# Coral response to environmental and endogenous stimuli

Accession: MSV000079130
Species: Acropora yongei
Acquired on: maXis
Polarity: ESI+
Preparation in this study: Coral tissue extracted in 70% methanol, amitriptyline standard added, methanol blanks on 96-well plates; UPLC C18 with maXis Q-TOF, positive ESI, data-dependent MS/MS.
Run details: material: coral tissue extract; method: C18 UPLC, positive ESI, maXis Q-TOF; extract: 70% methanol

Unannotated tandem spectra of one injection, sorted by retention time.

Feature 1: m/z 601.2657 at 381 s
224.947,71;
256.257,81;
270.716,89;
288.001,88;
393.255,73;
426.859,96;
485.185,75;
507.217,78;
581.246,82;
601.262,1000

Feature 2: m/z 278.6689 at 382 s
104.108,201;
112.992,222;
118.920,350;
136.931,774;
154.943,1000;
172.952,411;
184.070,216;
210.969,273;
228.979,220;
273.138,273

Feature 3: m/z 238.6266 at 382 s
118.920,251;
125.096,113;
136.932,1000;
154.942,609;
162.946,171;
172.955,213;
174.945,135;
175.956,155;
181.050,213;
193.953,120

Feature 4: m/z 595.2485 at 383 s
104.109,228;
120.966,284;
125.136,190;
184.074,625;
207.999,1000;
264.971,221;
375.018,211;
389.304,368;
563.353,185;
595.253,751

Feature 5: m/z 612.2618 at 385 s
208.004,179;
371.228,449;
389.242,155;
389.304,147;
415.918,155;
422.912,150;
507.223,990;
508.223,307;
525.227,1000;
526.235,372

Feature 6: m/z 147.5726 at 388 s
120.082,159;
121.084,68;
123.965,141;
132.070,73;
133.957,115;
133.981,76;
134.097,103;
134.943,81;
135.105,1000;
142.982,156

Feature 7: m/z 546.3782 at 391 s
134.108,87;
174.157,91;
184.075,206;
390.985,83;
417.966,96;
443.315,201;
459.307,1000;
460.314,190;
515.827,88;
546.375,94

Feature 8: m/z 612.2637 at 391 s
226.951,179;
246.985,171;
302.077,185;
371.226,227;
507.216,1000;
508.227,230;
525.231,840;
526.237,412;
526.326,174;
527.236,196

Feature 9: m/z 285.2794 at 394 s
98.974,250;
103.025,213;
119.016,163;
131.002,1000;
131.026,176;
147.032,166;
149.013,530;
156.037,317;
191.027,243;
260.929,168

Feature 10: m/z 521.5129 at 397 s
334.199,375;
395.480,381;
435.329,419;
442.487,681;
451.486,875;
480.487,419;
499.492,387;
500.021,387;
507.488,1000;
508.494,400

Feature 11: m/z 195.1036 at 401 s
86.008,272;
100.953,291;
101.948,505;
124.947,330;
125.986,291;
169.049,311;
172.968,281;
174.974,291;
176.983,1000;
184.963,286

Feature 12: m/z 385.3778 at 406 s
127.148,205;
160.925,168;
221.089,145;
309.363,142;
324.327,1000;
325.326,381;
329.880,158;
332.858,137;
333.875,163;
334.923,153
